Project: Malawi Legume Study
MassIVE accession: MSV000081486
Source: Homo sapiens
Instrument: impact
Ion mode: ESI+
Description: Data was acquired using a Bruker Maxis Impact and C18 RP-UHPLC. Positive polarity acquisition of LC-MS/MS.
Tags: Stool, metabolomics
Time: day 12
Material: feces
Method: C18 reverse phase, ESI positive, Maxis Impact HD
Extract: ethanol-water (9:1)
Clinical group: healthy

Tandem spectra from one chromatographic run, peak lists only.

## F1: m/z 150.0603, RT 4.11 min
95.0506 / 26 | 105.0346 / 100 | 128.0244 / 34 | 132.9469 / 20

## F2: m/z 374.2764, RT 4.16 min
131.0849 / 14 | 149.0636 / 16 | 181.1165 / 15 | 212.1469 / 14
228.1808 / 13 | 229.1565 / 23 | 233.1499 / 14 | 240.1544 / 13
247.1696 / 28 | 261.1821 / 16 | 337.2464 / 18 | 341.2298 / 18
355.2618 / 100 | 356.2666 / 29

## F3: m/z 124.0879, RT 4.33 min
123.0936 / 18 | 124.0863 / 100

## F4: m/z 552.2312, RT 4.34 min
127.0801 / 8 | 395.2198 / 13 | 396.2350 / 14 | 413.2387 / 48
414.2361 / 16 | 429.2889 / 8 | 431.2319 / 10 | 431.2605 / 16
449.2579 / 8 | 493.1929 / 20 | 511.2050 / 32 | 529.2137 / 100
530.2096 / 20 | 531.2094 / 13

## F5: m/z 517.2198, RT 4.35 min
131.0611 / 14 | 142.9376 / 100 | 149.0151 / 8 | 160.9458 / 8
173.1014 / 9 | 183.1195 / 9 | 185.0971 / 9 | 357.2843 / 15
359.7764 / 12 | 385.1600 / 10 | 438.6543 / 12 | 481.1609 / 11
508.7831 / 9 | 517.2216 / 69

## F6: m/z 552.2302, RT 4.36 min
269.1089 / 7 | 395.2273 / 40 | 396.2313 / 13 | 397.2703 / 7
413.2383 / 48 | 414.2335 / 17 | 431.2447 / 23 | 493.1945 / 37
494.1927 / 9 | 511.2078 / 41 | 529.2122 / 100 | 530.2145 / 34
531.2116 / 11 | 547.1636 / 7

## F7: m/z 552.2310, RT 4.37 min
266.7858 / 19 | 395.2259 / 41 | 396.2305 / 16 | 413.2350 / 65
414.2389 / 12 | 431.2501 / 24 | 493.1935 / 38 | 493.2357 / 12
494.2039 / 12 | 511.1993 / 56 | 512.2196 / 17 | 529.2159 / 100
530.2184 / 30 | 531.2213 / 23

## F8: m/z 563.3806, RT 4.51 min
142.9363 / 11 | 221.0549 / 6 | 255.2065 / 5 | 273.1667 / 6
337.0978 / 6 | 372.0445 / 5 | 401.3322 / 7 | 488.0689 / 5
494.2449 / 4 | 505.3335 / 4 | 517.8983 / 4 | 534.7573 / 5
561.1453 / 5 | 563.3766 / 100

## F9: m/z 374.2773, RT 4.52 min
145.1009 / 7 | 149.0604 / 6 | 159.1153 / 10 | 199.1472 / 4
211.1508 / 5 | 213.1635 / 8 | 239.1816 / 7 | 245.1504 / 9
247.1685 / 4 | 254.1992 / 8 | 337.2512 / 10 | 355.2628 / 100
356.2648 / 27 | 374.2739 / 10

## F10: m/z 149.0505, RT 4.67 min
104.9953 / 10 | 105.0324 / 100 | 121.0279 / 8 | 132.0987 / 7

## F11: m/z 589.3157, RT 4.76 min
165.0680 / 9 | 180.1005 / 29 | 211.1233 / 12 | 225.1374 / 6
253.1326 / 7 | 269.1337 / 8 | 303.1679 / 28 | 334.1869 / 6
343.1660 / 100 | 344.1639 / 17 | 346.1956 / 13 | 464.2246 / 10
468.2453 / 11 | 587.2876 / 8

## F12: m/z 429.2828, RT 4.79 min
134.9219 / 9 | 163.0341 / 7 | 163.1567 / 7 | 226.0168 / 8
233.1873 / 9 | 243.2151 / 7 | 355.2510 / 7 | 360.1008 / 9
375.2335 / 8 | 392.0399 / 8 | 393.8272 / 8 | 426.1964 / 7
427.3628 / 11 | 429.2801 / 100

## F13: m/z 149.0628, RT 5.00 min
77.0359 / 3 | 99.0408 / 3 | 104.0083 / 2 | 105.0336 / 15
105.9585 / 2 | 121.0269 / 11 | 130.0298 / 2 | 132.0017 / 4
149.0593 / 100

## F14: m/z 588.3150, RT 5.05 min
120.0806 / 7 | 136.8247 / 9 | 225.1359 / 7 | 255.1128 / 8
286.1586 / 7 | 343.1678 / 100 | 344.1667 / 21 | 450.1958 / 7
460.9987 / 10 | 464.2240 / 15 | 466.2331 / 9 | 467.2400 / 9
504.2765 / 7 | 570.3164 / 10

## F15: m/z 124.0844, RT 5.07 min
84.9622 / 14 | 124.0851 / 100

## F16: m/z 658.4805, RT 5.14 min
117.0901 / 100 | 175.1293 / 31 | 215.0266 / 11 | 223.0469 / 10
233.1762 / 30 | 291.2150 / 19 | 332.0315 / 10 | 349.2523 / 10
466.3491 / 11 | 551.6957 / 10 | 565.3657 / 10 | 568.9508 / 10
591.7579 / 10 | 658.4801 / 12

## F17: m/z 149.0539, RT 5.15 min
77.0390 / 22 | 88.9508 / 21 | 95.0514 / 17 | 105.0355 / 100
106.0378 / 18 | 121.0263 / 18 | 127.0145 / 28 | 130.0893 / 27
132.0896 / 17

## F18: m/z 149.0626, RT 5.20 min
103.0366 / 9 | 105.0334 / 100 | 112.0789 / 18 | 130.0845 / 11

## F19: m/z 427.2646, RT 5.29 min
82.9460 / 3 | 216.0635 / 3 | 254.2437 / 4 | 261.1721 / 6
276.1514 / 4 | 285.2428 / 100 | 286.2460 / 15 | 365.2037 / 7
382.7679 / 3 | 408.2501 / 10

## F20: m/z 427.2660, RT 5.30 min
109.1020 / 4 | 121.0873 / 4 | 123.1133 / 3 | 155.0047 / 4
211.2043 / 5 | 216.0617 / 6 | 254.2511 / 7 | 285.2420 / 100
286.2476 / 19 | 287.2491 / 9 | 336.9014 / 3 | 365.1801 / 4
365.2093 / 7 | 408.2447 / 14

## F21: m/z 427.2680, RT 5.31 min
169.0851 / 4 | 216.0628 / 6 | 254.2514 / 15 | 285.2412 / 100
286.2403 / 17 | 287.2466 / 4 | 344.2786 / 4 | 365.2086 / 10
372.0289 / 6 | 372.9172 / 5 | 408.2535 / 26 | 411.3589 / 5
425.3455 / 5 | 427.2622 / 13

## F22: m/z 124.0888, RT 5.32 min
82.9309 / 3 | 84.9545 / 4 | 124.0856 / 100

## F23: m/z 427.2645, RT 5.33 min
123.0243 / 5 | 142.0098 / 5 | 165.0878 / 8 | 189.1750 / 6
231.0360 / 6 | 285.1988 / 9 | 285.2413 / 100 | 286.2462 / 15
327.2820 / 5 | 361.2141 / 5 | 365.2083 / 9 | 387.0002 / 5
394.1989 / 5 | 408.2430 / 7

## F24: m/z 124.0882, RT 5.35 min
113.9633 / 3 | 124.0862 / 100

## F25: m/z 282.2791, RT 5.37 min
83.0815 / 8 | 97.1024 / 7 | 133.0652 / 7 | 138.9360 / 6
153.1328 / 7 | 154.9376 / 8 | 169.0858 / 6 | 202.0125 / 5
202.9698 / 7 | 221.9566 / 6 | 228.2287 / 9 | 252.2706 / 6
276.9512 / 5 | 282.2818 / 100

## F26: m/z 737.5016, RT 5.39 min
107.1240 / 2 | 136.9335 / 2 | 172.0437 / 2 | 211.1054 / 2
285.2505 / 2 | 346.2773 / 2 | 536.9525 / 2 | 646.6334 / 2
653.9905 / 2 | 717.0605 / 2 | 718.4720 / 2 | 734.5548 / 4
735.4614 / 3 | 737.5071 / 100

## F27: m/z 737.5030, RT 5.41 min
192.9543 / 2 | 207.0264 / 2 | 288.8862 / 2 | 303.0022 / 2
337.1185 / 2 | 399.0723 / 2 | 448.0000 / 2 | 471.0826 / 2
497.1454 / 2 | 506.8851 / 2 | 617.0205 / 2 | 696.0259 / 2
733.5624 / 3 | 737.5037 / 100

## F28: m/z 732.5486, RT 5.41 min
117.0916 / 75 | 142.9393 / 39 | 175.1345 / 100 | 184.0722 / 54
235.9274 / 35 | 289.1050 / 37 | 371.1833 / 51 | 453.0933 / 45
489.7470 / 48 | 521.0933 / 42 | 609.9006 / 48 | 659.3282 / 42
702.0882 / 41 | 730.0245 / 46

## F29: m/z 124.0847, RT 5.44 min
83.0560 / 5 | 84.9611 / 4 | 108.0414 / 4 | 124.0861 / 100

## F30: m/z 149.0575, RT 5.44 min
95.0508 / 4 | 105.0314 / 25 | 107.0608 / 4 | 107.9552 / 5
120.0531 / 3 | 138.0064 / 3 | 149.0587 / 100

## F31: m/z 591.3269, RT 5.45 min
180.0965 / 15 | 265.1315 / 11 | 279.8570 / 9 | 303.1767 / 12
333.1869 / 12 | 337.1087 / 14 | 343.1644 / 100 | 345.1883 / 11
348.1948 / 12 | 391.2841 / 10 | 464.2152 / 11 | 465.2187 / 10
466.2302 / 22 | 589.3109 / 11

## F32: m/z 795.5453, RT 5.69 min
248.1611 / 5 | 258.1160 / 5 | 312.9629 / 5 | 313.2060 / 7
376.9475 / 5 | 436.2088 / 5 | 491.0396 / 5 | 622.0743 / 7
645.0154 / 5 | 690.4373 / 5 | 774.5956 / 5 | 791.9482 / 5
792.5872 / 7 | 795.5495 / 100

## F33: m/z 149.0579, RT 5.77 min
88.0764 / 4 | 95.0466 / 5 | 105.0336 / 18 | 121.0291 / 6
130.0841 / 5 | 149.0593 / 100

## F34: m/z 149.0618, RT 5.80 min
105.0326 / 21 | 108.9047 / 4 | 149.0600 / 100

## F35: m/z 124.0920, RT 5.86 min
80.0501 / 100 | 84.0459 / 71

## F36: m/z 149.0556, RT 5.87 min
80.9486 / 8 | 105.0314 / 66 | 130.0877 / 6 | 132.9908 / 4
149.0589 / 100

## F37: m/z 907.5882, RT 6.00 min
168.9326 / 7 | 268.0012 / 7 | 282.2868 / 6 | 286.9929 / 6
313.2698 / 61 | 314.2813 / 12 | 340.7312 / 7 | 434.2390 / 6
436.2824 / 17 | 454.1044 / 6 | 454.2551 / 9 | 454.2954 / 100
455.2916 / 20 | 662.0192 / 7

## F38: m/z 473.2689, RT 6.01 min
195.0060 / 9 | 239.2446 / 8 | 262.0539 / 6 | 288.9878 / 6
313.2767 / 37 | 353.2490 / 7 | 385.2657 / 11 | 415.2245 / 18
433.2351 / 100 | 434.2356 / 14 | 449.2063 / 7 | 456.1823 / 7
467.2163 / 9 | 470.4304 / 6

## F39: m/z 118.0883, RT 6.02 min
105.5208 / 6 | 118.0862 / 100

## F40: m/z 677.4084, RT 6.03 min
184.0730 / 6 | 237.0606 / 5 | 337.1041 / 48 | 338.1068 / 11
343.2312 / 5 | 364.2470 / 8 | 365.1351 / 100 | 366.1425 / 18
449.1994 / 6 | 471.1741 / 5 | 476.2360 / 5 | 631.4158 / 9
675.4948 / 6 | 677.4122 / 62

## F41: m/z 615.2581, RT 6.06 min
87.0449 / 6 | 125.0338 / 6 | 216.9278 / 6 | 249.9983 / 6
280.8875 / 6 | 299.9967 / 6 | 313.2758 / 7 | 325.1842 / 6
337.0572 / 9 | 337.1046 / 100 | 338.1065 / 21 | 518.4483 / 6
554.0359 / 6 | 613.2947 / 12

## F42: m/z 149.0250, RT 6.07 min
95.0431 / 14 | 105.0349 / 60 | 149.0233 / 100

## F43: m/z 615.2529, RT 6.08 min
105.0706 / 7 | 159.0231 / 8 | 254.1575 / 12 | 269.0743 / 7
313.1461 / 8 | 337.1050 / 100 | 338.1132 / 29 | 430.7869 / 11
437.2143 / 9 | 494.2655 / 8 | 498.2524 / 7 | 594.9971 / 8
612.3524 / 8 | 613.3011 / 9

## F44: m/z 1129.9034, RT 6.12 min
135.1155 / 6 | 163.1476 / 5 | 191.1792 / 5 | 195.1398 / 8
249.1842 / 5 | 323.2742 / 8 | 341.2837 / 12 | 359.2949 / 100
360.2952 / 22 | 361.2957 / 5 | 735.5931 / 9 | 736.6006 / 4
753.6014 / 23 | 754.6141 / 15

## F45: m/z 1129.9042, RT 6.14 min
121.1004 / 9 | 150.1354 / 9 | 163.1499 / 13 | 189.1607 / 11
195.1413 / 8 | 245.2230 / 9 | 249.1638 / 9 | 341.2795 / 26
359.2921 / 100 | 360.2975 / 40 | 735.5880 / 11 | 753.6035 / 52
754.6055 / 31 | 755.6032 / 17

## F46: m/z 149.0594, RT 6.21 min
105.0331 / 15 | 141.9667 / 3 | 149.0597 / 100

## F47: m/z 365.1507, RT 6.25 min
130.0638 / 48 | 138.0649 / 52 | 145.0330 / 63 | 159.0782 / 48
195.1248 / 54 | 207.0334 / 63 | 222.0910 / 70 | 236.2708 / 54
306.2733 / 67 | 337.1862 / 80 | 345.3331 / 67 | 349.2844 / 89
363.1927 / 74 | 363.2297 / 100

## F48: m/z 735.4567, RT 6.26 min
149.0736 / 7 | 167.9768 / 8 | 184.0779 / 27 | 252.9291 / 7
317.1166 / 7 | 347.1056 / 7 | 358.2361 / 10 | 361.0912 / 8
438.2909 / 15 | 477.2619 / 10 | 549.1484 / 7 | 632.0790 / 8
643.4523 / 8 | 735.4512 / 100

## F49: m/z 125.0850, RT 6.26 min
84.0472 / 16 | 84.9599 / 49 | 102.0897 / 24 | 125.0813 / 100

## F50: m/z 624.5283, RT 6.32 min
323.2566 / 100 | 324.2598 / 20 | 622.0324 / 10

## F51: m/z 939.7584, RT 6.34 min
321.2104 / 8 | 339.2215 / 40 | 340.2239 / 8 | 345.2386 / 33
357.2325 / 45 | 358.2353 / 8 | 375.2433 / 21 | 376.2473 / 4
639.4902 / 100 | 640.4933 / 36 | 641.4976 / 8

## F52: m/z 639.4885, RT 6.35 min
321.2127 / 18 | 336.1932 / 4 | 337.1055 / 42 | 338.1090 / 8
339.2209 / 75 | 340.2198 / 23 | 357.1643 / 3 | 357.2307 / 100
358.2330 / 23 | 359.2332 / 4 | 375.2426 / 45 | 376.2496 / 4
377.2626 / 3 | 639.4902 / 96

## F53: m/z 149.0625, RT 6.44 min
105.0346 / 44 | 106.0397 / 7 | 106.9347 / 3 | 123.9661 / 3
149.0592 / 100

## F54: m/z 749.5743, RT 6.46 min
184.9018 / 10 | 215.1699 / 12 | 301.2208 / 13 | 307.1636 / 10
313.2429 / 9 | 343.2264 / 11 | 357.2773 / 100 | 358.2843 / 18
359.3024 / 23 | 394.2531 / 9 | 454.2984 / 24 | 455.3015 / 13
511.1967 / 9 | 746.5712 / 10

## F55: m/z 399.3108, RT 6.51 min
103.0758 / 5 | 138.0519 / 5 | 159.1178 / 6 | 244.0672 / 6
312.9921 / 6 | 337.1013 / 6 | 343.2228 / 9 | 355.2081 / 8
357.2168 / 5 | 373.2223 / 6 | 380.3801 / 7 | 387.9964 / 5
397.2375 / 5 | 399.3089 / 100

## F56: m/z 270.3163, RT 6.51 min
115.0657 / 8 | 125.0948 / 7 | 141.1281 / 6 | 185.0534 / 6
187.9971 / 6 | 206.0890 / 5 | 211.0735 / 5 | 212.0849 / 6
213.0967 / 6 | 229.1290 / 4 | 230.1247 / 8 | 252.1114 / 6
270.3185 / 100

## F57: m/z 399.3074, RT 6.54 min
123.1210 / 3 | 125.0346 / 3 | 149.0980 / 3 | 215.1780 / 5
283.2834 / 5 | 287.9487 / 3 | 297.2260 / 3 | 300.2973 / 4
338.1102 / 5 | 339.2313 / 6 | 369.0481 / 3 | 383.3081 / 3
397.2802 / 5 | 399.3124 / 100

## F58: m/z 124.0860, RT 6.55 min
84.0556 / 4 | 124.0873 / 100

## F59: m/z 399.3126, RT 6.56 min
80.9489 / 3 | 109.1025 / 5 | 125.0326 / 4 | 137.0447 / 4
215.0229 / 4 | 247.1668 / 4 | 317.1895 / 4 | 338.1167 / 4
339.0588 / 4 | 357.2845 / 6 | 362.3234 / 5 | 382.3050 / 4
397.2709 / 21 | 399.3084 / 100

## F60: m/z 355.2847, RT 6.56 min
79.0627 / 7 | 80.9479 / 7 | 111.0710 / 5 | 123.0821 / 6
135.0716 / 5 | 147.1167 / 5 | 161.1320 / 8 | 175.1658 / 7
177.1655 / 5 | 184.0697 / 5 | 215.1787 / 6 | 217.8665 / 6
339.2699 / 9 | 355.2832 / 100

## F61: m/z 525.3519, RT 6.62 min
86.0964 / 6 | 125.0027 / 7 | 184.0752 / 16 | 192.0999 / 6
215.1474 / 10 | 218.9951 / 6 | 244.1690 / 11 | 260.8687 / 8
426.2657 / 8 | 464.2195 / 8 | 514.8576 / 8 | 522.3522 / 15
523.3813 / 9 | 525.3544 / 100

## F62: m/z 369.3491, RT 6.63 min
107.0831 / 5 | 113.1131 / 6 | 114.0918 / 48 | 131.0920 / 5
131.1194 / 34 | 209.1172 / 5 | 254.9295 / 6 | 265.0153 / 5
310.3077 / 12 | 325.1402 / 5 | 327.3456 / 5 | 348.0388 / 9
367.1540 / 5 | 369.3504 / 100

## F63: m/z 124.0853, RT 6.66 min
83.0614 / 3 | 84.0569 / 1 | 124.0871 / 100

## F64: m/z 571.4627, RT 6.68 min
89.0611 / 46 | 133.0876 / 18 | 157.1264 / 16 | 165.0379 / 16
313.2784 / 44 | 337.1144 / 17 | 371.2310 / 100 | 372.2253 / 24
456.1826 / 18 | 551.7755 / 15 | 555.2260 / 15 | 555.3120 / 16
569.3594 / 17 | 571.4635 / 49

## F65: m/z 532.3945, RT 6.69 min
164.0111 / 9 | 176.9864 / 9 | 227.0526 / 11 | 271.0496 / 9
302.9393 / 9 | 337.1101 / 10 | 360.6778 / 9 | 432.3391 / 10
441.2438 / 11 | 456.5318 / 9 | 467.9629 / 11 | 513.4308 / 9
528.9839 / 11 | 532.3915 / 100

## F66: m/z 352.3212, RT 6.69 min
75.0247 / 46 | 147.0842 / 60 | 151.0956 / 78 | 152.1048 / 66
213.0149 / 56 | 214.1581 / 54 | 253.1089 / 68 | 264.0487 / 62
264.2680 / 100 | 270.0221 / 48 | 273.1111 / 48 | 282.9969 / 64
337.1335 / 48 | 350.2756 / 58

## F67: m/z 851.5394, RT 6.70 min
87.0506 / 13 | 188.1076 / 5 | 244.2186 / 5 | 379.9466 / 5
564.9663 / 5 | 658.8553 / 5 | 743.0969 / 6 | 747.4903 / 6
806.8041 / 5 | 807.5756 / 6 | 834.4509 / 6 | 847.5809 / 10
848.5968 / 9 | 851.5422 / 100

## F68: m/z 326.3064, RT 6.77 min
81.0717 / 16 | 97.1000 / 17 | 137.0960 / 9 | 153.1273 / 10
167.1765 / 10 | 181.1244 / 7 | 191.1751 / 7 | 221.1372 / 8
222.0524 / 7 | 245.0463 / 9 | 274.1102 / 11 | 307.2729 / 16
309.2871 / 49 | 326.3099 / 100

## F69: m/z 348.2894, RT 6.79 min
86.0966 / 5 | 113.8475 / 4 | 120.0054 / 5 | 131.0881 / 5
151.0939 / 4 | 160.9900 / 4 | 174.0040 / 4 | 184.0714 / 7
240.9743 / 7 | 261.1040 / 6 | 329.2299 / 5 | 336.2606 / 6
346.1645 / 8 | 348.2898 / 100

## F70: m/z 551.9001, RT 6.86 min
95.0870 / 64 | 97.0684 / 53 | 117.0924 / 55 | 121.0621 / 49
125.0886 / 56 | 176.1432 / 49 | 233.1675 / 100 | 289.0402 / 60
313.2117 / 53 | 315.1912 / 76 | 389.2631 / 56 | 417.7676 / 51
541.4375 / 76 | 543.8898 / 51

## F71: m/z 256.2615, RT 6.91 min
93.0685 / 10 | 94.9402 / 8 | 103.0964 / 6 | 121.0991 / 7
135.1161 / 7 | 149.0062 / 9 | 149.1191 / 7 | 154.0605 / 7
172.0948 / 6 | 175.1117 / 7 | 177.0199 / 7 | 214.1186 / 8
221.1064 / 5 | 256.2655 / 100

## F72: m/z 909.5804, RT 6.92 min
87.0438 / 12 | 215.9137 / 10 | 327.2173 / 8 | 493.8843 / 9
517.3055 / 11 | 760.1653 / 9 | 861.1674 / 9 | 863.5783 / 9
883.0275 / 9 | 905.5591 / 11 | 905.6392 / 18 | 906.6364 / 23
907.6204 / 10 | 909.5819 / 100

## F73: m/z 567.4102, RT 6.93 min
101.0215 / 8 | 133.1008 / 7 | 135.1205 / 10 | 145.0517 / 10
147.1207 / 7 | 189.1667 / 7 | 201.1666 / 10 | 215.1782 / 13
255.2173 / 6 | 257.2267 / 7 | 269.2221 / 6 | 423.3645 / 100
424.3693 / 35 | 425.3661 / 9

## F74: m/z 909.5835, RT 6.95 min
87.0465 / 10 | 239.1636 / 6 | 377.2642 / 7 | 424.5214 / 6
444.9829 / 6 | 489.3122 / 6 | 593.5601 / 8 | 647.4494 / 6
847.9807 / 6 | 863.5734 / 17 | 906.6424 / 11 | 907.0030 / 6
907.6604 / 7 | 909.5809 / 100

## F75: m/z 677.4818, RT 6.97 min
127.8790 / 11 | 184.0733 / 19 | 193.1311 / 9 | 240.9246 / 9
255.2371 / 12 | 337.1049 / 81 | 338.1064 / 9 | 365.0740 / 13
365.1389 / 100 | 366.1515 / 24 | 369.1915 / 10 | 460.2802 / 9
539.5152 / 16 | 677.4894 / 94

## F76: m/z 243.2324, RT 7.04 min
75.0443 / 5 | 83.0840 / 10 | 85.1034 / 8 | 89.0617 / 8
97.1040 / 7 | 101.0581 / 9 | 103.0760 / 9 | 113.1339 / 5
127.0811 / 5 | 142.1602 / 5 | 153.1251 / 6 | 173.1536 / 11
226.1827 / 5 | 243.2340 / 100

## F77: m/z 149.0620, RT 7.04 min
105.0332 / 26 | 134.0657 / 5 | 139.9663 / 6 | 149.0611 / 100

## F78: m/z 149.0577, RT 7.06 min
105.0356 / 13 | 106.0468 / 3 | 110.0874 / 4 | 149.0610 / 100

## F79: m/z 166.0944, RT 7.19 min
84.0364 / 6 | 97.0804 / 5 | 124.0885 / 87 | 125.0809 / 12
148.0876 / 12 | 149.0616 / 4 | 149.0993 / 6 | 150.0709 / 9
150.9973 / 3 | 166.0962 / 100

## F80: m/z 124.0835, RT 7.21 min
83.0610 / 1 | 84.0472 / 2 | 102.9588 / 1 | 116.9712 / 1
117.9691 / 1 | 124.0872 / 100

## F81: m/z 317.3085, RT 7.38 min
75.0465 / 7 | 85.1001 / 6 | 93.0557 / 23 | 97.0985 / 4
105.0342 / 13 | 149.0611 / 100 | 150.0630 / 21 | 203.0790 / 4
250.2863 / 4 | 250.8968 / 4 | 271.1614 / 5 | 299.2169 / 4

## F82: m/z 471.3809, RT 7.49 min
85.0307 / 95 | 85.1011 / 87 | 124.0877 / 79 | 137.0603 / 100
137.0968 / 72 | 188.0706 / 72 | 323.1386 / 97 | 328.1778 / 95
349.0693 / 77 | 423.3331 / 97 | 433.3991 / 67 | 450.2948 / 62
468.2231 / 82 | 469.3317 / 97

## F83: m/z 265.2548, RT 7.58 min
85.1075 / 11 | 97.1006 / 15 | 109.0999 / 12 | 121.1009 / 11
123.1107 / 8 | 125.1295 / 8 | 135.1174 / 11 | 148.0926 / 10
149.1385 / 11 | 206.1345 / 8 | 219.0939 / 8 | 247.2465 / 18
248.2346 / 8 | 265.2551 / 100

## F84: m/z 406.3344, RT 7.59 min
80.9488 / 5 | 144.0882 / 7 | 192.8374 / 6 | 219.0240 / 6
221.9341 / 5 | 233.1187 / 8 | 265.1575 / 5 | 279.1447 / 8
337.1109 / 10 | 347.7012 / 6 | 349.2718 / 6 | 360.3297 / 15
393.2330 / 5 | 406.3349 / 100

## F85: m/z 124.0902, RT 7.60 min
79.0566 / 1 | 83.0596 / 1 | 107.0638 / 1 | 124.0877 / 100

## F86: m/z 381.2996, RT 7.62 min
132.9962 / 6 | 185.0153 / 6 | 189.0052 / 13 | 209.0857 / 8
220.2615 / 4 | 238.1293 / 4 | 338.3318 / 5 | 339.1805 / 14
340.1864 / 7 | 341.1805 / 10 | 357.1989 / 7 | 379.2026 / 4
379.2969 / 6 | 381.3015 / 100

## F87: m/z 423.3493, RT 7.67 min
104.0138 / 7 | 153.0010 / 10 | 155.0148 / 9 | 162.9789 / 11
173.0794 / 8 | 180.9901 / 17 | 237.1175 / 9 | 354.3122 / 8
365.1368 / 9 | 365.1915 / 10 | 405.2907 / 8 | 421.2452 / 9
421.3093 / 12 | 423.3481 / 100

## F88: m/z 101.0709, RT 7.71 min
89.8367 / 6 | 101.0723 / 100

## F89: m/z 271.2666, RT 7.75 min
83.0852 / 79 | 97.1030 / 51 | 101.0624 / 100 | 149.0751 / 72
172.0870 / 37 | 176.0968 / 84 | 212.1084 / 40 | 215.0940 / 40
229.2098 / 56 | 230.1443 / 95 | 269.1927 / 65

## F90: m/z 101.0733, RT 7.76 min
83.0868 / 11 | 83.9309 / 4 | 97.0101 / 5 | 101.0721 / 100

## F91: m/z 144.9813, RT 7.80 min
85.0423 / 5 | 86.0470 / 5 | 102.0709 / 6 | 103.0461 / 8
104.0463 / 5 | 121.9658 / 100 | 131.9630 / 14 | 144.9835 / 42
